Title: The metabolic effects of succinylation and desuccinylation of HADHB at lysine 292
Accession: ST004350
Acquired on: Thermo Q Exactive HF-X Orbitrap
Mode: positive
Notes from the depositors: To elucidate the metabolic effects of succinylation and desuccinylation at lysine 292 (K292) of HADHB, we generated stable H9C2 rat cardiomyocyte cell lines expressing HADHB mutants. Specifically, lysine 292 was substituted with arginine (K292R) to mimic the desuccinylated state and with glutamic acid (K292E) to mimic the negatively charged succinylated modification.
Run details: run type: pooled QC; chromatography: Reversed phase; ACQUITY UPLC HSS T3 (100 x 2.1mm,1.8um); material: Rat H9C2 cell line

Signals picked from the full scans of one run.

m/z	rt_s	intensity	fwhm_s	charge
400.889	50	1.8e6	3	-
261.130	50	1.8e6	9	-
176.030	50	1.6e6	4	-
192.961	51	6.3e6	5	-
480.781	51	6.0e6	9	-
538.739	51	5.2e6	9	-
217.104	51	5.0e6	7	-
250.921	51	4.6e6	5	-
654.657	51	4.1e6	6	-
652.661	51	3.8e6	11	-
150.977	51	3.6e6	5	-
356.797	51	3.2e6	13	-
676.700	51	3.1e6	4	-
306.889	51	3.0e6	6	-
400.780	51	2.9e6	12	-
306.906	51	2.8e6	10	-
246.868	51	2.5e6	9	-
484.750	51	2.4e6	6	-
612.669	51	2.4e6	7	-
554.711	51	2.4e6	7	-
390.882	51	2.3e6	3	-
592.707	51	2.3e6	11	-
448.839	51	2.2e6	4	-
670.628	51	2.1e6	7	-
194.958	51	2.1e6	4	-
794.611	51	2.0e6	3	-
428.790	51	2.0e6	4	-
450.839	51	2.0e6	3	-
486.749	51	1.8e6	3	-
413.266	51	1.6e6	8	-
322.862	51	1.5e6	6	-
312.873	51	1.4e6	3	-
294.842	51	7.9e6	14	-
354.800	51	5.9e6	14	-
352.801	51	5.2e6	13	-
308.878	51	4.7e6	6	-
596.701	51	4.6e6	11	-
310.875	51	3.9e6	6	-
298.836	51	3.0e6	14	-
368.835	51	3.0e6	4	-
252.917	51	2.8e6	4	-
712.613	51	2.7e6	13	-
610.672	51	2.2e6	8	-
862.435	51	1.9e6	4	-
482.747	51	1.8e6	7	-
392.880	51	1.6e6	4	-
401.287	51	1.6e6	8	-
284.859	51	1.5e6	13	-
362.785	51	1.1e6	6	-
426.793	52	2.2e6	4	-
710.616	52	2.2e6	7	-
615.135	52	1.5e6	6	-
124.938	52	1.2e6	4	-
646.574	53	3.7e6	4	-
472.711	53	2.7e6	7	-
552.606	53	2.6e6	4	-
197.079	53	1.9e6	12	-
592.607	53	1.8e6	3	-
922.392	53	1.6e6	4	-
694.544	53	1.5e6	6	-
402.754	53	1.3e6	6	-
288.768	53	1.2e6	4	-
186.118	54	8.0e6	13	-
448.669	54	5.7e6	5	-
606.569	54	5.4e6	5	-
782.439	54	3.0e6	4	-
213.110	54	2.5e6	17	-
662.536	54	2.4e6	3	-
378.729	54	2.3e6	4	-
764.489	54	2.2e6	4	-
656.626	54	2.2e6	3	-
624.536	54	1.9e6	4	-
544.620	54	1.8e6	3	-
157.084	54	1.2e6	12	-
604.569	54	3.9e6	5	-
486.656	54	3.9e6	4	-
686.566	54	2.6e6	4	-
806.477	54	2.3e6	5	-
864.437	54	2.3e6	4	-
620.542	54	2.0e6	4	-
166.047	54	1.8e6	16	-
636.587	54	1.7e6	4	-
207.059	54	1.6e6	7	-
188.176	55	3.5e6	8	-
317.115	55	1.7e6	8	-
469.101	55	1.5e6	6	-
541.123	56	2.5e6	9	-
309.203	56	1.8e6	12	-
229.941	56	1.2e6	8	-
220.923	56	1.2e6	4	-
466.920	57	6.7e6	2	-
140.068	57	5.3e6	3	-
328.955	57	5.1e6	2	-
150.014	57	4.0e6	16	-
180.147	57	3.0e6	11	-
248.999	57	1.7e6	6	-
293.879	57	1.1e6	4	-
220.067	57	1.1e6	4	-
89.507	57	9.7e6	3	-
154.991	57	9.1e6	3	-
102.034	57	8.1e6	3	-
156.077	57	7.0e6	5	-
302.115	57	5.3e6	3	-
307.653	57	5.3e6	3	-
263.146	57	4.2e6	2	-
160.181	57	3.9e6	4	-
165.051	57	3.6e6	2	-
313.236	57	3.5e6	15	-
98.097	57	3.4e6	5	-
151.048	57	3.3e6	3	-
115.123	57	3.2e6	2	-
198.085	57	2.9e6	7	-
204.056	57	2.9e6	4	-
156.063	57	2.7e6	6	-
205.069	57	1.7e6	5	-
104.071	58	9.2e6	5	-
308.090	58	8.4e6	4	-
403.029	58	8.0e6	4	-
133.074	58	6.8e6	4	-
85.089	58	6.2e6	2	-
399.146	58	4.8e6	4	-
460.987	58	4.0e6	5	-
162.112	58	3.3e6	2	-
298.096	58	2.8e6	2	-
127.123	58	2.6e6	5	-
170.092	58	2.4e6	3	-
138.075	58	2.4e6	6	-
185.960	58	2.3e6	7	-
377.005	58	1.7e6	7	-
144.048	59	7.1e6	4	-
170.042	59	5.5e6	5	-
333.965	59	3.5e6	3	-
311.984	59	3.0e6	4	-
323.011	59	2.9e6	5	-
289.944	59	2.5e6	3	-
172.957	59	2.2e6	11	-
225.205	59	2.0e6	5	-
290.002	59	1.6e6	3	-
142.026	59	1.5e6	5	-
318.970	59	1.4e6	6	-
326.015	59	1.2e6	4	-
75.045	60	8.1e6	14	-
322.862	60	2.0e6	10	-
249.155	60	1.4e6	3	-
354.780	60	1.3e6	7	-
496.739	60	9.1e5	6	-
251.000	60	8.4e5	6	-
216.881	60	7.7e5	6	-
75.064	60	7.2e6	25	-
136.022	60	6.5e6	198	-
320.865	60	6.5e6	10	-
131.011	60	4.9e6	9	-
342.848	60	4.8e6	9	-
88.040	60	3.6e6	10	-
116.995	60	1.9e6	9	-
344.846	60	1.8e6	9	-
378.825	60	1.7e6	8	-
331.002	60	1.7e6	11	-
336.839	60	1.4e6	8	-
358.820	60	1.4e6	8	-
115.087	60	1.3e6	10	-
436.782	60	1.3e6	8	-
462.806	60	1.2e6	8	-
145.133	60	1.0e6	8	-
460.762	60	1.0e6	6	-
458.764	60	9.2e5	6	-
320.818	60	8.3e5	5	-
378.777	60	7.8e5	5	-
419.315	60	7.2e5	6	-
183.081	61	8.2e6	9	-
117.102	61	3.2e6	10	-
144.066	61	3.1e6	10	-
111.081	61	2.8e6	10	-
100.989	61	2.0e6	9	-
429.088	61	1.2e6	9	-
151.097	61	1.2e6	8	-
95.061	61	1.1e6	8	-
438.781	61	1.0e6	8	-
158.081	61	9.8e5	8	-
115.095	61	9.7e5	8	-
153.041	61	9.4e5	8	-
440.823	61	9.3e5	8	-
217.180	61	9.2e5	8	-
154.881	61	8.8e5	5	-
226.097	61	8.2e5	8	-
141.066	61	7.6e5	9	-
94.066	62	8.8e6	47	-
113.000	62	7.6e6	8	-
90.092	62	4.2e6	14	-
355.070	62	2.7e6	11	-
167.093	62	2.3e6	5	-
89.060	62	1.9e6	10	-
235.170	62	1.8e6	8	-
204.087	62	1.6e6	9	-
374.782	62	1.2e6	8	-
593.157	62	1.2e6	8	-
219.174	62	1.0e6	8	-
262.860	62	8.7e5	5	-
142.122	62	8.5e5	8	-
144.102	62	7.7e5	7	-
